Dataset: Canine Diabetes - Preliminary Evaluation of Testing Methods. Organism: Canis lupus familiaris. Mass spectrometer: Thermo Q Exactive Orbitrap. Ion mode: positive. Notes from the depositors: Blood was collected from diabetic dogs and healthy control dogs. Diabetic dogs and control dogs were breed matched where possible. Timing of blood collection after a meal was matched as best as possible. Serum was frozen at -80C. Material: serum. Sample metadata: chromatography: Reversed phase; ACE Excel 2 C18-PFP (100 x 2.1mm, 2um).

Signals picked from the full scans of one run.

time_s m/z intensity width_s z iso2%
653 176.0913 6.5e6 2 1 1
653 147.0675 2.3e6 2 - -
653 126.5544 2.2e6 2 - -
656 269.1376 2.8e6 2 1 2
657 140.0679 1.8e6 15 1 -
657 331.2469 3.8e6 2 1 3
657 295.2259 1.6e6 2 1 2
657 226.1270 1.3e6 2 2 -
658 122.5469 8.2e6 160 1 -
664 331.2469 5.9e6 2 1 3
668 163.1113 7.0e6 2 1 -
679 250.1769 8.4e6 14 1 1
679 229.1986 1.5e6 15 - -
679 158.1536 1.5e6 2 1 -
680 228.1952 1.1e7 15 - -
680 81.5204 8.0e6 4 - -
685 143.5466 1.4e6 2 - -
685 166.0859 6.3e7 2 1 1
685 120.0806 9.1e6 2 1 -
685 165.5416 6.8e6 2 2 -
685 210.0755 5.1e6 2 1 1
685 164.0704 2.2e6 2 1 -
685 145.0282 1.8e6 2 - -
687 279.0926 3.3e6 2 1 2
687 83.0604 1.4e7 5 1 -
687 249.0863 3.6e7 2 1 1
687 205.0967 2.9e7 2 1 1
687 188.0702 8.9e6 2 1 1
687 305.1487 3.4e6 2 1 2
687 327.1305 1.8e6 2 1 2
687 159.0914 1.4e6 2 1 -
687 185.0468 3.2e6 2 2 -
687 164.5337 2.0e6 2 2 -
691 279.1583 1.7e6 2 1 2
692 81.5204 6.4e6 74 - -
696 306.2630 1.1e7 3 1 2
696 289.2365 1.5e6 3 1 2
696 145.1220 1.4e6 3 1 -
700 331.2469 4.7e6 3 1 3
700 140.0679 1.4e6 19 1 -
708 309.1299 3.4e6 2 1 2
708 304.1746 1.9e6 2 1 2
723 274.2732 6.0e6 2 1 2
730 311.1844 1.8e6 2 1 3
751 399.2435 1.3e6 3 1 -
752 393.2848 9.8e6 3 1 3
752 376.2581 6.2e6 3 1 3
752 398.2402 5.8e6 3 - -
752 421.3161 1.4e6 3 - -
753 468.3075 1.5e6 3 1 4
761 542.3229 6.8e6 2 1 6
766 295.1895 5.8e6 2 1 2
768 494.3232 6.6e6 6 1 -
769 140.0679 1.9e6 8 - -
769 263.1998 1.4e7 2 1 2
774 110.0201 1.1e7 100 - -
777 299.2572 1.6e6 2 1 3
778 288.6326 1.6e6 3 2 -
778 279.6463 1.8e6 3 2 -
778 542.3207 1.7e6 3 1 -
779 520.3388 1.6e7 3 1 6
779 544.3386 1.0e7 3 1 6
779 291.6461 1.3e6 3 2 -
780 568.3384 2.6e6 3 1 8
782 478.2919 5.5e6 3 1 5
782 526.2919 2.7e6 3 1 6
783 502.2919 4.2e6 2 1 8
783 140.0679 1.4e6 5 1 -
783 81.5204 2.4e6 6 - -
786 568.3382 1.4e7 3 1 7
787 544.3384 4.7e7 3 1 6
787 300.6326 2.6e6 4 2 -
787 291.6461 2.4e6 3 2 -
787 566.3203 1.6e6 3 1 -
787 83.0603 2.5e7 4 1 -
788 520.3389 9.5e7 3 1 5
788 288.6326 5.1e6 4 - -
788 279.6463 4.6e6 4 2 -
788 542.3205 3.2e6 4 1 -
788 287.6326 2.2e6 4 2 -
788 289.6303 2.0e6 4 2 -
788 289.1343 1.5e6 4 - -
792 183.0801 2.4e6 3 1 -
792 102.5354 1.5e6 23 - -
793 81.5204 2.3e6 5 - -
794 81.5204 2.2e6 8 - -
794 89.5066 1.3e6 3 - -
798 111.5217 3.5e6 10 - -
800 570.3540 5.8e6 3 1 7
802 496.3385 1.8e7 3 1 5
802 518.3205 1.6e6 3 1 -
802 297.1458 1.4e6 3 2 -
803 195.1011 1.5e7 3 1 1
804 91.5044 1.4e6 25 - -
804 81.5204 1.7e6 4 - -
806 81.5204 1.6e6 1 - -
807 454.2919 4.0e6 3 - -
808 546.3543 6.4e6 3 1 7
809 111.5217 3.6e6 11 - -
812 297.1459 2.3e6 6 - -
812 288.1593 1.7e6 5 2 -
813 83.0603 2.3e7 5 - -
813 991.6711 6.1e6 3 1 18
813 518.3203 4.0e6 6 1 -
813 317.6591 2.6e6 5 2 -
813 496.3386 1.2e8 4 1 5
813 524.2983 1.5e6 3 2 -
814 296.1458 2.0e6 5 - -
814 306.1510 1.8e6 4 2 -
815 522.3540 5.3e6 4 1 6
816 399.2495 6.1e6 2 1 3
818 480.3076 2.0e6 3 1 -
819 111.5217 3.6e6 12 - -
819 81.5204 1.4e6 7 - -
824 280.6541 1.6e6 5 2 -
824 288.6405 1.5e6 5 2 -
825 522.3544 5.0e7 4 1 6
825 289.6404 3.3e6 5 2 -
825 544.3361 2.3e6 6 1 -
825 310.1536 1.7e6 4 2 -
835 303.2310 4.1e6 2 1 3
845 510.3544 3.1e6 4 1 6
849 109.5218 5.1e6 63 - -
851 221.1166 2.7e6 2 1 1
851 294.2055 1.9e6 2 1 3
852 235.1685 2.5e6 2 1 -
855 111.5218 4.4e6 44 - -
857 91.5044 1.8e6 55 - -
866 111.5217 4.5e6 5 - -
866 524.3698 1.6e7 5 1 6
867 311.1612 1.4e6 5 2 -
869 482.3231 4.9e6 3 1 5
871 111.5217 4.6e6 2 - -
873 111.5217 4.4e6 2 - -
873 91.5044 1.8e6 8 - -
874 111.5216 4.1e6 1 - -
877 311.1611 2.6e6 9 - -
878 332.6724 1.4e6 6 - -
878 524.3700 1.1e8 5 1 6
878 546.3515 4.0e6 6 1 5
878 320.1666 1.9e6 5 2 -
878 552.3291 1.5e6 5 2 -
879 331.6745 3.0e6 7 - -
882 85.0760 1.9e6 1 1 -
883 279.1583 3.7e6 2 1 2
883 149.0230 1.5e6 2 1 -
886 111.5217 4.1e6 12 - -
886 330.3356 3.2e6 4 1 3
893 85.0760 1.6e6 4 - -
897 85.0759 3.1e6 1 1 -
898 242.2836 2.4e8 5 1 1
898 83.0603 2.5e7 10 - -
899 85.0759 3.1e6 1 - -
903 85.0760 2.4e6 1 1 -
904 111.5217 4.9e6 16 - -
907 85.0760 3.2e6 2 - -
914 111.5217 4.2e6 1 - -
914 85.0760 2.7e6 1 1 -
916 111.5217 4.3e6 2 - -
919 111.5217 4.2e6 3 - -
926 85.0760 2.6e6 4 - -
930 111.5218 4.8e6 12 - -
934 85.0760 2.4e6 2 - -
934 111.5217 4.7e6 3 - -
935 111.5218 4.9e6 11 - -
944 329.2466 1.6e6 3 1 4
952 111.5218 5.1e6 9 - -
955 99.5122 2.4e6 131 - -
955 434.2287 3.8e6 83 - -
958 111.5218 5.1e6 9 - -
964 85.0760 3.6e6 1 1 -
968 111.5217 5.2e6 5 - -
971 111.5217 5.0e6 5 - -
973 337.1660 2.3e6 4 1 39
973 808.5796 1.5e6 8 1 -
973 810.5987 1.4e6 140 - -
975 111.5217 5.1e6 4 - -
978 110.0714 1.6e6 35 1 -
978 113.0705 1.5e6 1 1 -
978 91.5044 2.1e6 122 - -
979 111.5217 5.3e6 3 - -
980 269.2255 5.9e6 3 1 -
981 111.5217 5.2e6 4 - -
985 111.5218 5.2e6 7 - -
986 112.5192 2.5e6 140 - -
992 111.5217 5.2e6 5 - -
998 391.2831 1.4e6 6 1 4
999 111.5217 5.5e6 4 - -
1002 111.0202 6.8e7 141 - -
1002 112.0176 2.7e7 141 - -
1002 90.5066 5.7e6 140 - -
1002 111.5217 5.2e6 2 - -
1002 113.0164 3.9e6 141 - -
1003 806.5678 4.4e6 46 1 -
1005 111.5217 5.3e6 7 - -
1010 338.3406 2.7e6 5 - -
1012 111.5217 5.2e6 11 - -
1012 247.1658 1.6e6 97 - -
1012 133.5296 1.5e6 28 - -
1012 131.5333 2.6e7 32 - -
